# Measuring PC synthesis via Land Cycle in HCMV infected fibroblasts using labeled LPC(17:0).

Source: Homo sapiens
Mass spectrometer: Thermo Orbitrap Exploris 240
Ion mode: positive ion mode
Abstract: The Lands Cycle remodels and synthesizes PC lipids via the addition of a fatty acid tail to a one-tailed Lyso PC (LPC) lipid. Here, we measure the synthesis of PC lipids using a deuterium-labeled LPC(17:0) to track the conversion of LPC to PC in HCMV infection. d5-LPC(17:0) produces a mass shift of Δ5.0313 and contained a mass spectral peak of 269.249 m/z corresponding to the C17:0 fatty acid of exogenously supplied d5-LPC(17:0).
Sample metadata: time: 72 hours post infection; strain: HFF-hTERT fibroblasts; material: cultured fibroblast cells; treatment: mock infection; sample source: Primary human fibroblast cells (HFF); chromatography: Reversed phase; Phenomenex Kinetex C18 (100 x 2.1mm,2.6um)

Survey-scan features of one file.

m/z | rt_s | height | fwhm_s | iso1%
772.6209 | 409 | 2.4e5 | 3 | -
823.5232 | 409 | 2.2e5 | 9 | -
771.5485 | 409 | 1.8e5 | 10 | -
663.4531 | 409 | 1.3e5 | 14 | -
783.5145 | 409 | 6.0e5 | 10 | -
685.5632 | 409 | 3.4e5 | 6 | -
715.5087 | 409 | 3.2e5 | 17 | -
862.5331 | 409 | 2.8e5 | 7 | -
785.5116 | 410 | 6.8e5 | 12 | 35
664.5265 | 410 | 5.5e5 | 10 | -
750.5041 | 410 | 3.2e5 | 9 | -
855.5132 | 410 | 3.1e5 | 11 | -
594.4855 | 410 | 1.9e5 | 8 | -
772.5468 | 410 | 1.8e5 | 15 | -
793.5564 | 411 | 3.7e5 | 18 | -
810.5996 | 411 | 2.9e5 | 12 | -
651.5667 | 412 | 2.6e5 | 9 | -
510.4878 | 413 | 4.9e5 | 3 | -
1249.8138 | 413 | 4.6e5 | 4 | 98
838.5482 | 413 | 3.8e5 | 6 | -
423.3807 | 413 | 2.7e5 | 3 | -
532.4698 | 413 | 2.6e5 | 3 | -
423.2142 | 413 | 2.3e5 | 11 | -
1271.7962 | 413 | 2.0e5 | 4 | -
856.5062 | 413 | 2.3e5 | 8 | -
727.0373 | 413 | 2.0e5 | 7 | -
355.0698 | 413 | 1.5e5 | 11 | -
810.5241 | 414 | 6.8e5 | 15 | -
399.1778 | 414 | 5.8e5 | 13 | 30
998.2869 | 414 | 4.2e5 | 3 | 73
806.4905 | 414 | 3.9e5 | 14 | -
613.5142 | 414 | 3.4e5 | 7 | 54
766.5946 | 414 | 3.2e5 | 15 | 56
792.5526 | 415 | 6.7e5 | 12 | -
880.5056 | 415 | 3.8e5 | 9 | -
636.4958 | 415 | 3.3e5 | 15 | -
569.4773 | 415 | 3.1e5 | 5 | -
832.5069 | 415 | 2.5e5 | 13 | -
786.4778 | 415 | 2.1e5 | 5 | -
812.5872 | 415 | 1.9e5 | 3 | -
855.5710 | 415 | 1.1e5 | 6 | -
802.5344 | 416 | 8.2e5 | 9 | 48
668.5819 | 416 | 6.1e5 | 5 | 48
820.5062 | 416 | 2.5e5 | 16 | -
837.4959 | 416 | 1.1e5 | 5 | -
841.6130 | 416 | 1.1e5 | 4 | -
796.5064 | 417 | 4.7e5 | 7 | 58
449.3964 | 417 | 4.4e5 | 3 | -
702.5876 | 417 | 4.2e5 | 3 | -
368.3884 | 417 | 3.0e5 | 3 | -
724.5687 | 417 | 2.8e5 | 4 | -
251.1641 | 417 | 1.2e5 | 8 | -
751.5709 | 418 | 6.7e5 | 8 | 50
714.5056 | 418 | 5.0e5 | 6 | -
734.4697 | 418 | 4.7e5 | 4 | -
385.3465 | 418 | 4.6e5 | 4 | -
783.5612 | 418 | 3.4e5 | 7 | -
811.5280 | 418 | 3.4e5 | 22 | -
804.6104 | 418 | 2.4e5 | 7 | -
453.3937 | 418 | 2.3e5 | 8 | -
760.2185 | 418 | 2.3e5 | 9 | -
834.5841 | 418 | 2.3e5 | 11 | -
444.4410 | 418 | 2.2e5 | 3 | -
612.1809 | 418 | 2.0e5 | 9 | -
549.4874 | 418 | 4.6e5 | 10 | -
693.6132 | 418 | 4.4e5 | 8 | 36
744.4932 | 418 | 2.9e5 | 7 | -
530.4202 | 418 | 2.6e5 | 11 | -
814.5487 | 418 | 2.4e5 | 6 | -
776.5206 | 418 | 2.0e5 | 8 | -
830.5685 | 419 | 5.1e5 | 11 | -
735.5726 | 419 | 3.4e5 | 7 | -
662.5113 | 419 | 1.9e5 | 5 | -
894.6050 | 419 | 1.5e5 | 7 | -
637.4990 | 419 | 1.2e5 | 4 | -
677.5822 | 420 | 7.1e5 | 7 | 56
990.6989 | 420 | 6.4e5 | 4 | 60
927.5342 | 420 | 3.6e5 | 4 | -
1001.5301 | 420 | 2.2e5 | 4 | -
840.6097 | 420 | 1.7e5 | 10 | -
846.5216 | 420 | 1.6e5 | 8 | -
479.3195 | 420 | 1.5e5 | 10 | -
1194.8168 | 421 | 3.7e5 | 6 | 108
823.5253 | 421 | 2.5e5 | 5 | -
500.4822 | 421 | 1.9e5 | 6 | -
1484.9397 | 422 | 5.8e5 | 6 | -
1488.8915 | 422 | 5.3e5 | 3 | 109
558.4852 | 422 | 4.4e5 | 6 | -
562.4991 | 422 | 2.6e5 | 6 | -
798.5243 | 422 | 2.6e5 | 5 | -
381.1672 | 422 | 1.9e5 | 103 | -
834.2365 | 422 | 1.8e5 | 10 | -
466.2586 | 422 | 3.4e5 | 19 | -
1331.8178 | 422 | 2.6e5 | 5 | -
512.5037 | 422 | 2.5e5 | 6 | -
398.3628 | 422 | 2.5e5 | 26 | -
550.4908 | 422 | 2.5e5 | 9 | -
688.5272 | 422 | 2.2e5 | 10 | -
818.5677 | 423 | 5.1e5 | 8 | 67
739.5712 | 423 | 4.3e5 | 12 | -
864.7045 | 423 | 3.6e5 | 3 | -
831.5714 | 423 | 3.4e5 | 14 | -
1309.8353 | 423 | 3.3e5 | 6 | -
395.2258 | 423 | 2.4e5 | 12 | -
502.3526 | 423 | 1.9e5 | 24 | -
436.2692 | 424 | 7.7e5 | 39 | -
937.5756 | 424 | 5.8e5 | 3 | -
420.2188 | 424 | 4.2e5 | 4 | -
377.2153 | 424 | 3.1e5 | 6 | -
404.2067 | 424 | 3.0e5 | 13 | -
235.1692 | 424 | 2.4e5 | 20 | -
698.2543 | 424 | 2.3e5 | 23 | -
526.3161 | 424 | 2.3e5 | 28 | -
462.2659 | 424 | 1.6e5 | 8 | -
497.3578 | 425 | 7.3e5 | 6 | 36
623.5028 | 425 | 7.3e5 | 5 | -
1496.0681 | 425 | 5.6e5 | 4 | 62
915.5937 | 425 | 5.4e5 | 5 | 74
792.6096 | 425 | 5.2e5 | 10 | -
577.5184 | 425 | 4.5e5 | 7 | -
719.6287 | 425 | 4.4e5 | 5 | -
496.3615 | 425 | 4.0e5 | 4 | -
824.5785 | 425 | 3.2e5 | 4 | -
857.5870 | 425 | 2.8e5 | 9 | -
502.4099 | 425 | 2.6e5 | 19 | -
492.4260 | 425 | 2.3e5 | 9 | -
371.1012 | 425 | 2.2e5 | 22 | -
762.6001 | 426 | 7.1e5 | 10 | 61
554.5139 | 426 | 6.0e5 | 3 | -
800.5790 | 426 | 5.5e5 | 9 | -
576.4960 | 426 | 4.3e5 | 4 | -
808.4847 | 426 | 3.5e5 | 6 | -
624.2356 | 426 | 2.8e5 | 12 | -
790.5936 | 426 | 2.3e5 | 4 | -
464.2640 | 426 | 2.0e5 | 9 | -
599.5029 | 426 | 7.5e5 | 6 | -
1455.0612 | 426 | 5.9e5 | 3 | -
972.7329 | 426 | 5.8e5 | 4 | -
744.0447 | 426 | 3.3e5 | 4 | -
624.6657 | 426 | 2.0e5 | 14 | -
903.5944 | 427 | 5.1e5 | 6 | 61
1464.0997 | 427 | 4.0e5 | 8 | 111
394.3469 | 427 | 3.4e5 | 10 | -
520.3631 | 427 | 3.1e5 | 25 | -
784.4848 | 428 | 6.7e5 | 5 | 52
644.5690 | 428 | 5.3e5 | 4 | -
678.5427 | 428 | 5.1e5 | 9 | -
860.5391 | 428 | 4.4e5 | 10 | -
795.5922 | 428 | 4.3e5 | 3 | -
799.5447 | 428 | 4.0e5 | 6 | -
581.4927 | 428 | 3.9e5 | 3 | -
760.4849 | 428 | 3.9e5 | 8 | -
856.5837 | 428 | 3.7e5 | 16 | -
812.4929 | 428 | 3.7e5 | 10 | -
814.6028 | 428 | 3.6e5 | 4 | -
755.0365 | 428 | 3.5e5 | 12 | -
535.3967 | 428 | 3.5e5 | 10 | -
1454.0570 | 428 | 3.1e5 | 4 | -
925.5760 | 429 | 7.0e5 | 4 | 51
702.5426 | 429 | 3.8e5 | 14 | -
1490.1154 | 429 | 2.8e5 | 6 | 126
616.4624 | 429 | 2.3e5 | 6 | -
1335.8517 | 430 | 5.0e5 | 3 | 71
892.5974 | 430 | 4.4e5 | 6 | -
766.4743 | 430 | 3.8e5 | 4 | -
1359.8403 | 430 | 3.5e5 | 3 | -
710.5111 | 430 | 7.7e5 | 5 | -
823.5254 | 430 | 6.5e5 | 7 | -
816.5051 | 430 | 2.1e5 | 10 | -
866.6251 | 430 | 2.1e5 | 5 | -
768.0441 | 431 | 4.1e5 | 10 | -
839.5115 | 431 | 3.7e5 | 18 | -
832.2385 | 431 | 1.8e5 | 7 | -
726.5040 | 432 | 5.0e5 | 4 | -
820.5238 | 432 | 4.0e5 | 7 | -
828.5144 | 432 | 3.2e5 | 6 | 65
838.5082 | 432 | 2.8e5 | 9 | -
856.5047 | 432 | 2.1e5 | 12 | -
842.6251 | 433 | 8.0e5 | 10 | 54
967.6314 | 433 | 7.9e5 | 3 | 50
962.6762 | 433 | 4.5e5 | 5 | 75
772.5747 | 433 | 4.4e5 | 10 | -
826.5941 | 433 | 3.8e5 | 6 | -
798.5265 | 433 | 3.3e5 | 11 | -
810.5006 | 434 | 8.2e5 | 6 | 46
848.5372 | 434 | 7.4e5 | 10 | -
714.5422 | 434 | 6.8e5 | 17 | -
415.0365 | 434 | 5.7e5 | 3 | -
1080.7390 | 434 | 5.1e5 | 3 | 64
814.5454 | 434 | 4.6e5 | 11 | -
1578.0713 | 434 | 3.7e5 | 9 | -
1557.0926 | 434 | 3.6e5 | 7 | -
797.5274 | 434 | 3.5e5 | 8 | -
865.5273 | 434 | 3.1e5 | 12 | -
625.5181 | 434 | 3.0e5 | 6 | -
299.0616 | 434 | 7.8e5 | 4 | -
685.2022 | 434 | 6.1e5 | 18 | -
696.4932 | 434 | 4.4e5 | 9 | 60
540.5346 | 434 | 4.4e5 | 4 | -
281.0510 | 434 | 3.9e5 | 3 | -
